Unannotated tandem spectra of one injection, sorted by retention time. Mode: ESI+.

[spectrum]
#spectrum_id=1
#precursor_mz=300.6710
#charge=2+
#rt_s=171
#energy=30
Ion m/z, abundance
70.065, 55.4
84.081, 12.8
86.060, 14.1
86.096, 100.0
127.086, 11.4
128.071, 22.6
129.102, 17.0
143.118, 100.0
155.081, 13.9
171.076, 23.1
183.149, 13.8
242.149, 17.5
260.161, 19.6
430.230, 19.8

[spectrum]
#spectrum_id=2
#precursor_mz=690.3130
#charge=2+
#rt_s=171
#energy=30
Ion m/z, abundance
171.076, 17.4
187.108, 100.0
357.177, 37.0
448.199, 31.7
454.230, 73.7
624.297, 29.5
628.269, 35.9
728.331, 19.1
756.328, 32.8
798.336, 43.3
895.384, 19.1
926.395, 36.2
1065.458, 24.9
1193.519, 22.9

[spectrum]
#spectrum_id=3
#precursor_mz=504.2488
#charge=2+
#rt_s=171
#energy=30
Ion m/z, abundance
171.076, 18.9
197.103, 32.2
214.129, 19.1
217.118, 25.9
241.129, 13.4
260.124, 33.6
289.656, 14.7
326.163, 15.9
357.177, 35.8
374.691, 17.8
623.325, 32.2
624.304, 20.4
651.321, 100.0
652.323, 23.9

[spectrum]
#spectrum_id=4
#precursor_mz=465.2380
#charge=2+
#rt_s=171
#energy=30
Ion m/z, abundance
101.071, 18.5
129.066, 32.2
129.102, 51.2
155.081, 19.6
186.124, 34.0
197.128, 21.8
200.103, 17.3
228.098, 16.7
229.129, 19.0
257.124, 52.6
342.213, 23.4
356.192, 40.0
560.267, 100.0
561.270, 20.1

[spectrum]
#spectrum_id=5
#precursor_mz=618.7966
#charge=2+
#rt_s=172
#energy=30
Ion m/z, abundance
129.102, 76.0
186.123, 41.2
189.087, 36.9
205.082, 57.4
268.129, 29.9
546.770, 82.0
547.270, 43.3
728.357, 37.6
760.369, 27.6
825.409, 87.2
882.424, 29.3
888.462, 27.2
995.475, 100.0
996.478, 34.6

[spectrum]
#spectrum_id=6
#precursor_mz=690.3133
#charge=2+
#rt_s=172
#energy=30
Ion m/z, abundance
171.076, 25.2
187.108, 100.0
357.178, 32.8
448.699, 24.1
454.229, 58.4
455.233, 35.2
624.302, 19.5
628.270, 29.3
756.328, 20.7
798.341, 23.3
799.340, 26.7
927.400, 28.7
1066.464, 22.4
1194.523, 21.9

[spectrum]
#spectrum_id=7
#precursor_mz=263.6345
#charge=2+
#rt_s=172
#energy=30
Ion m/z, abundance
84.044, 100.0
86.096, 27.7
90.055, 5.5
102.055, 6.3
110.071, 45.4
141.066, 8.3
166.061, 5.5
209.103, 6.9
227.114, 45.0
251.150, 7.6
290.161, 6.3
308.172, 10.0
340.197, 6.2
397.219, 11.6

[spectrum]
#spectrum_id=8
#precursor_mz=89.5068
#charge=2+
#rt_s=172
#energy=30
Ion m/z, abundance
42.034, 12.6
44.049, 23.9
68.993, 6.2
77.999, 100.0
78.500, 5.0
82.997, 6.2
87.004, 82.5
87.505, 5.0
89.507, 9.8
96.010, 2.2
98.014, 2.2
98.512, 5.7
113.964, 45.4
131.975, 7.2

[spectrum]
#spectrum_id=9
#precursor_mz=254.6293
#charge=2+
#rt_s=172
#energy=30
Ion m/z, abundance
84.044, 100.0
86.096, 26.6
90.055, 5.0
110.071, 54.1
141.066, 8.2
143.118, 5.4
166.061, 6.4
209.103, 7.4
227.114, 40.6
251.150, 6.1
290.161, 5.7
308.172, 6.0
340.197, 5.4
397.220, 4.7

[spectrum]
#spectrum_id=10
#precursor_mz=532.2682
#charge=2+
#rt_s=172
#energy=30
Ion m/z, abundance
143.082, 24.4
171.076, 49.7
172.071, 30.1
268.093, 24.5
361.701, 86.9
362.202, 22.4
446.735, 45.6
497.283, 43.4
554.304, 100.0
625.341, 55.4
722.395, 87.9
723.396, 25.9
779.415, 65.1
892.462, 43.6

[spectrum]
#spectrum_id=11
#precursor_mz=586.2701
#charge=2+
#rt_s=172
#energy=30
Ion m/z, abundance
127.087, 22.8
155.081, 33.9
187.108, 100.0
188.111, 8.0
244.129, 33.7
760.323, 19.4
900.417, 39.4
901.423, 11.9
928.412, 19.2
929.404, 6.3
957.437, 22.2
958.441, 7.8
985.433, 40.2
986.437, 16.2

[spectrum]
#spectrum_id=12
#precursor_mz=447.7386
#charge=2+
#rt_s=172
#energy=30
Ion m/z, abundance
141.102, 36.9
143.081, 44.4
171.076, 78.2
276.119, 56.7
277.122, 62.7
362.202, 46.9
497.282, 33.3
498.286, 33.7
554.304, 66.6
555.307, 100.0
625.341, 47.5
626.344, 92.3
723.397, 44.8
780.418, 57.8

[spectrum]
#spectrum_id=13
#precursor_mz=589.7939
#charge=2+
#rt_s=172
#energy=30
Ion m/z, abundance
226.118, 40.8
259.140, 16.6
414.235, 15.1
509.252, 16.5
511.287, 33.3
517.768, 13.7
518.260, 22.3
568.308, 25.7
752.393, 62.6
753.398, 22.7
809.415, 100.0
810.417, 40.7
920.448, 24.7
921.445, 13.0

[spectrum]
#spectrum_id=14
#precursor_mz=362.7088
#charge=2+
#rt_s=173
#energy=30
Ion m/z, abundance
127.086, 25.9
143.118, 100.0
155.081, 15.9
171.113, 22.7
249.145, 29.2
255.145, 8.0
312.167, 9.2
329.193, 18.1
332.182, 7.1
400.230, 39.2
497.283, 14.6
537.279, 9.1
554.304, 93.8
555.307, 24.0

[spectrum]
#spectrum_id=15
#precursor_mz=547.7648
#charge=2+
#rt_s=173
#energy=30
Ion m/z, abundance
147.076, 18.3
305.651, 14.1
315.171, 20.6
343.172, 28.6
390.685, 13.5
485.239, 14.4
495.229, 11.1
513.241, 38.9
582.289, 16.7
610.294, 12.9
752.367, 23.1
780.363, 100.0
781.365, 28.3
920.456, 17.7

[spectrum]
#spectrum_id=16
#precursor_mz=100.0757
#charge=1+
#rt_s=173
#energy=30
Ion m/z, abundance
100.040, 0.9
100.076, 100.0

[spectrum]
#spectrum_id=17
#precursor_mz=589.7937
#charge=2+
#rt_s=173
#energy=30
Ion m/z, abundance
127.086, 23.7
226.118, 43.8
511.286, 40.0
512.290, 23.1
518.261, 57.8
518.762, 32.9
568.310, 30.1
752.393, 84.6
753.395, 64.8
809.415, 72.2
810.418, 100.0
811.418, 26.9
921.447, 24.4
938.466, 31.1

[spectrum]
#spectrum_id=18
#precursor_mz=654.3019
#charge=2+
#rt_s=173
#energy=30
Ion m/z, abundance
169.061, 33.8
171.076, 26.2
186.087, 36.2
260.124, 56.9
357.177, 100.0
514.236, 31.9
624.300, 35.2
766.348, 30.7
923.427, 32.7
951.427, 95.4
952.435, 35.8
1007.487, 21.5
1122.516, 91.9
1123.520, 39.3

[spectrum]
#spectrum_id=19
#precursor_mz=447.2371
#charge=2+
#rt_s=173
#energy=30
Ion m/z, abundance
127.087, 24.2
141.102, 29.7
143.082, 34.1
155.081, 22.8
169.097, 24.5
171.076, 50.4
361.701, 39.3
497.283, 40.6
554.305, 100.0
555.307, 25.4
625.342, 76.9
626.343, 27.6
722.395, 32.4
779.415, 46.6

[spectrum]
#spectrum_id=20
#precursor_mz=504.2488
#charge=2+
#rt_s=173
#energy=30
Ion m/z, abundance
127.087, 13.0
147.076, 9.7
155.081, 30.7
171.076, 5.7
226.118, 7.1
244.129, 100.0
245.132, 16.3
268.129, 5.7
339.166, 9.1
454.193, 14.4
467.221, 6.8
528.241, 10.9
639.271, 21.1
767.328, 6.8

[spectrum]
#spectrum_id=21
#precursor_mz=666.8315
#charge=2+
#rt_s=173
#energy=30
Ion m/z, abundance
155.081, 37.3
224.103, 20.0
226.119, 19.2
414.234, 17.9
511.287, 45.8
517.767, 19.7
568.309, 26.3
752.394, 57.4
809.415, 100.0
810.415, 31.7
920.448, 19.9
1034.525, 36.3
1091.545, 24.7
1178.578, 30.0

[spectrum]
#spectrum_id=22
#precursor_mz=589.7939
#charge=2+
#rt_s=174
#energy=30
Ion m/z, abundance
127.086, 14.5
226.118, 29.8
242.113, 13.8
509.248, 16.0
511.288, 36.3
518.259, 32.8
518.761, 14.6
568.308, 23.9
752.393, 71.9
753.397, 27.6
809.414, 100.0
810.415, 37.5
920.451, 24.4
938.460, 20.4

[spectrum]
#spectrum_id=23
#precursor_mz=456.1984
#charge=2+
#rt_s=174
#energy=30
Ion m/z, abundance
127.087, 96.7
155.081, 80.5
171.076, 32.0
187.108, 35.8
189.087, 99.8
244.129, 19.3
268.129, 19.8
286.140, 100.0
408.186, 12.7
472.186, 12.8
505.241, 15.7
562.260, 17.0
569.238, 16.7
626.260, 44.1

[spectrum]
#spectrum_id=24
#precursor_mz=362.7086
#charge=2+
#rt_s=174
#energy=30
Ion m/z, abundance
127.086, 25.0
143.118, 100.0
144.122, 24.3
155.081, 18.2
171.113, 21.6
249.145, 11.3
249.646, 20.2
329.193, 14.4
400.230, 27.5
401.233, 29.2
498.285, 12.7
554.304, 34.7
555.307, 97.4
556.311, 17.9

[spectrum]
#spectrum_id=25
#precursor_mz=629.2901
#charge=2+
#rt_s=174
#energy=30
Ion m/z, abundance
143.118, 24.7
155.081, 33.9
169.133, 29.7
197.128, 30.1
254.150, 40.7
266.112, 19.2
272.160, 100.0
329.182, 50.7
337.187, 47.0
358.136, 15.0
422.198, 16.7
536.247, 18.1
586.283, 32.1
843.385, 36.0

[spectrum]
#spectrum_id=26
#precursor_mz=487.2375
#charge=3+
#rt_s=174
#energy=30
Ion m/z, abundance
171.076, 49.3
242.114, 45.5
249.145, 22.9
317.145, 51.6
400.230, 22.7
495.194, 37.6
497.283, 39.5
554.304, 100.0
555.306, 22.7
566.231, 48.5
653.373, 29.5
736.299, 24.3
781.433, 22.6
894.475, 29.5

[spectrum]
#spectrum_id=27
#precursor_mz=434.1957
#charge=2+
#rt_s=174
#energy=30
Ion m/z, abundance
102.055, 14.4
127.086, 13.2
141.066, 37.5
155.081, 16.9
159.076, 55.8
171.076, 30.7
187.071, 26.3
244.129, 22.5
268.129, 23.9
414.198, 21.7
438.198, 100.0
439.201, 17.2
511.250, 43.8
624.263, 10.0

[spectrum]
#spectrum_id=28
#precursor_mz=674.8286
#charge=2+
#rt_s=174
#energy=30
Ion m/z, abundance
155.081, 60.1
226.118, 31.8
242.113, 25.1
430.229, 27.7
527.283, 57.3
584.303, 28.9
752.391, 24.9
768.388, 58.0
809.413, 41.8
825.408, 100.0
826.406, 26.1
1050.519, 36.0
1107.544, 22.3
1194.576, 30.7

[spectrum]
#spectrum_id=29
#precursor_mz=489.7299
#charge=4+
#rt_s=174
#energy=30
Ion m/z, abundance
214.130, 38.3
329.193, 75.4
412.230, 84.2
426.209, 85.7
476.228, 63.0
585.268, 45.5
598.259, 34.3
599.265, 89.7
599.766, 40.2
670.304, 50.0
670.805, 34.1
684.300, 100.0
684.801, 61.6
726.846, 33.9

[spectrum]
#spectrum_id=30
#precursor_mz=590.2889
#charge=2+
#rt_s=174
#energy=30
Ion m/z, abundance
127.086, 18.7
155.082, 19.3
226.118, 28.8
227.102, 20.7
284.123, 19.3
511.287, 34.0
518.260, 34.6
568.309, 30.6
752.393, 77.7
753.395, 25.4
809.415, 100.0
810.417, 36.2
920.448, 22.9
938.462, 20.5

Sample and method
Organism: Lacticaseibacillus casei
Mass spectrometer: Thermo Orbitrap Exploris 120
Medium: MRS
Treatment: hydrogen peroxide oxidative stress
Method: positive ion mode, reversed phase
Dose: 1.5 mM
Material: bacterial cells
Time: 2 hours
Genotype: evolved strain
Data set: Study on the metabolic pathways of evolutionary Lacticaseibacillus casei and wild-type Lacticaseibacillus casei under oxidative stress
